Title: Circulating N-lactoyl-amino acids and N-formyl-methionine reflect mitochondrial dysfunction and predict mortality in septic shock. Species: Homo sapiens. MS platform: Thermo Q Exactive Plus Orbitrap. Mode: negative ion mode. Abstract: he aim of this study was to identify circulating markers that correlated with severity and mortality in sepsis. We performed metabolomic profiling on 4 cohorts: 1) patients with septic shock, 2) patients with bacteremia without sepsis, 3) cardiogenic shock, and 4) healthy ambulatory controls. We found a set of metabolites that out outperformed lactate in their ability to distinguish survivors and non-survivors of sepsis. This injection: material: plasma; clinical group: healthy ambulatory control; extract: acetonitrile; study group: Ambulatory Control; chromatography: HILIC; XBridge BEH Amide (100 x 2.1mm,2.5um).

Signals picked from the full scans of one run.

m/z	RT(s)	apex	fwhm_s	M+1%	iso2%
167.852	128	2.3e5	18	-	-
303.681	128	1.7e5	17	-	-
598.252	128	1.7e5	14	-	-
162.841	128	1.7e5	11	-	-
218.896	128	1.7e5	12	-	-
158.845	128	1.6e5	11	-	-
339.002	128	1.4e5	13	-	-
451.307	128	1.3e5	24	-	-
604.282	128	1.1e5	13	-	-
243.766	128	1.1e5	13	-	-
216.898	128	1.0e5	10	-	-
220.767	128	1.0e5	18	-	-
198.799	128	1.0e5	11	-	-
600.269	128	9.1e4	16	-	-
602.263	128	8.8e4	14	-	-
177.870	128	8.6e4	10	-	-
205.901	128	7.0e4	10	-	-
245.764	128	5.8e4	13	-	-
196.801	128	5.4e4	11	-	-
226.956	128	5.0e4	11	-	-
179.868	128	4.5e4	8	-	-
203.903	128	4.4e4	7	-	-
529.181	128	4.0e4	12	-	-
887.560	128	3.9e4	14	-	-
861.551	128	3.9e4	8	-	-
270.928	128	3.8e4	11	-	-
413.054	128	3.8e4	12	-	-
174.907	128	3.5e4	12	-	-
442.054	128	2.9e4	14	-	-
115.004	129	6.6e5	12	5	-
337.004	129	1.5e5	13	-	-
248.768	129	1.3e5	17	-	-
181.928	129	8.8e4	12	-	-
189.982	129	7.7e4	10	-	-
563.205	129	6.1e4	12	-	-
561.207	129	5.6e4	11	-	-
200.797	129	5.3e4	11	-	-
477.149	129	5.1e4	10	-	-
415.055	129	5.0e4	16	-	-
473.209	129	4.7e4	10	-	-
228.954	129	4.0e4	13	-	-
175.872	129	3.8e4	10	-	-
253.967	129	3.4e4	11	-	-
347.050	129	3.3e4	8	-	-
130.041	129	2.9e4	16	-	-
444.052	129	2.8e4	16	-	-
233.932	129	2.8e4	5	-	-
209.082	130	2.8e5	19	-	-
181.842	130	2.6e5	16	-	-
179.930	130	7.9e4	12	-	-
678.158	130	4.6e4	12	-	-
162.920	130	3.8e4	16	-	-
479.148	130	3.8e4	12	-	-
207.899	130	3.8e4	8	-	-
268.930	130	3.6e4	10	-	-
349.048	130	3.3e4	7	-	-
574.252	131	5.3e5	14	27	90
207.066	131	4.9e5	22	-	-
224.763	131	1.6e5	19	-	-
600.249	131	1.6e5	14	28	-
602.285	131	8.5e4	16	35	-
241.768	131	6.5e4	13	-	-
599.255	131	6.0e4	13	-	-
299.685	131	4.9e4	14	-	-
531.179	131	4.1e4	13	-	-
605.285	131	3.5e4	14	-	-
622.252	131	3.4e4	11	-	-
379.601	131	3.1e4	11	-	-
252.764	131	3.1e4	14	-	-
232.975	133	2.7e5	10	-	-
230.978	133	2.4e5	10	-	-
305.679	133	9.4e4	17	-	-
626.347	133	8.5e4	28	39	-
600.331	133	4.9e4	25	-	-
161.009	133	4.2e4	12	-	-
417.052	133	4.2e4	13	-	-
286.740	133	3.2e4	12	-	-
676.160	133	3.2e4	8	-	-
375.605	134	1.7e5	13	-	-
211.047	134	1.2e5	17	-	-
373.607	134	1.1e5	13	-	-
246.770	134	5.3e4	16	-	-
140.986	134	5.1e4	17	-	-
210.085	134	3.8e4	17	-	-
120.909	134	3.7e4	18	-	-
261.008	134	3.5e4	16	-	-
275.970	135	4.6e5	8	9	-
602.347	135	4.0e5	29	39	-
273.972	135	3.9e5	10	13	-
244.968	135	3.1e5	8	-	-
246.966	135	3.1e5	8	-	-
565.363	135	2.3e5	30	29	-
563.347	135	2.2e5	28	33	-
568.362	135	1.8e5	28	-	-
604.363	135	1.4e5	29	-	-
585.332	135	7.0e4	28	39	-
122.033	135	6.8e4	19	-	-
554.392	135	4.2e4	28	-	-
257.078	135	3.9e4	12	-	-
416.022	135	2.7e4	45	-	-
561.331	136	3.6e5	28	-	-
111.020	136	3.1e5	12	-	-
254.623	136	1.7e5	17	38	-
106.044	136	1.2e5	16	-	-
197.057	136	6.3e4	12	-	-
78.917	136	6.2e4	5	-	-
506.324	136	5.2e4	12	-	-
115.015	136	3.8e4	16	-	-
165.894	136	3.0e4	8	-	-
106.047	136	3.0e4	13	-	-
656.274	136	2.9e4	26	-	-
539.338	137	7.2e4	16	-	-
553.335	137	6.7e4	25	-	-
135.895	137	5.0e4	5	-	-
319.005	137	5.0e4	7	-	-
257.734	137	5.0e4	7	-	-
194.056	137	4.2e4	21	-	-
134.895	139	4.6e5	6	-	-
136.892	139	1.4e5	7	-	-
135.045	139	1.0e5	19	-	-
436.284	139	4.7e4	14	-	-
435.252	139	3.0e4	16	-	-
124.040	140	5.9e5	17	7	-
114.936	140	1.8e5	56	-	-
169.051	140	1.3e5	21	-	-
178.815	140	6.7e4	11	-	-
91.056	140	5.7e4	18	-	-
351.121	140	5.4e4	11	-	-
276.994	140	4.0e4	10	-	-
360.095	140	3.9e4	6	-	-
180.813	140	3.7e4	7	-	-
228.038	140	3.2e4	9	-	-
433.236	140	3.1e4	15	-	-
551.348	140	3.1e4	19	-	-
78.959	140	2.8e4	33	-	-
480.309	141	3.9e5	23	24	5
181.051	141	1.7e5	22	-	-
167.083	141	1.5e5	17	-	-
562.335	141	1.2e5	28	-	-
105.038	141	9.0e4	21	-	-
223.134	141	7.7e4	18	-	-
152.012	141	6.1e4	16	-	-
139.051	141	6.0e4	15	-	-
228.161	141	5.6e4	15	-	-
143.046	141	5.5e4	12	-	-
176.817	141	5.2e4	7	-	-
239.079	141	4.4e4	11	-	-
596.358	141	4.2e4	13	-	-
535.316	141	3.9e4	24	-	-
566.385	141	3.8e4	24	-	-
278.993	141	3.8e4	7	-	-
564.331	141	3.5e4	28	-	-
183.139	141	3.3e4	38	-	-
198.114	141	2.9e4	29	-	-
555.306	141	2.8e4	8	-	-
85.030	142	7.3e5	17	5	-
556.326	142	6.1e5	15	28	-
233.067	142	4.6e5	12	-	-
524.279	142	3.2e5	12	29	-
150.056	142	3.0e5	19	10	-
540.331	142	2.5e5	22	25	-
530.302	142	1.7e5	11	27	28
217.035	142	1.6e5	19	-	-
409.236	142	9.7e4	13	25	-
453.282	142	7.7e4	22	-	-
540.366	142	6.3e4	17	33	-
636.350	142	6.1e4	13	-	-
174.044	142	5.5e4	13	-	-
576.331	142	5.4e4	17	33	-
199.109	142	5.2e4	11	-	-
502.296	142	4.6e4	21	49	-
491.240	142	4.6e4	12	-	-
125.061	142	4.2e4	11	-	-
275.055	142	4.0e4	10	-	-
183.027	142	3.4e4	12	-	-
526.294	142	3.0e4	11	-	-
638.330	142	2.8e4	13	-	-
162.056	142	2.7e4	20	-	-
204.067	143	6.6e5	27	12	-
476.279	143	4.7e5	22	28	-
500.279	143	4.4e5	17	28	-
127.040	143	2.2e5	21	-	-
552.331	143	2.2e5	25	-	-
526.315	143	1.4e5	26	32	-
211.019	143	3.5e4	11	-	-
181.054	143	3.2e4	7	-	-
669.390	143	3.0e4	10	-	-
153.092	143	3.0e4	16	-	-
498.263	143	3.0e4	17	-	-
478.295	145	2.0e5	18	28	-
392.122	145	4.9e4	9	-	-
431.218	145	4.0e4	11	-	-
216.124	145	3.4e4	24	-	-
130.066	146	5.5e5	18	-	-
277.156	146	4.3e4	19	-	-
260.064	147	1.3e5	9	-	-
146.966	147	4.3e4	5	-	-
289.106	147	3.9e4	17	-	-
509.300	147	3.4e4	20	-	-
141.011	147	2.7e4	23	-	-
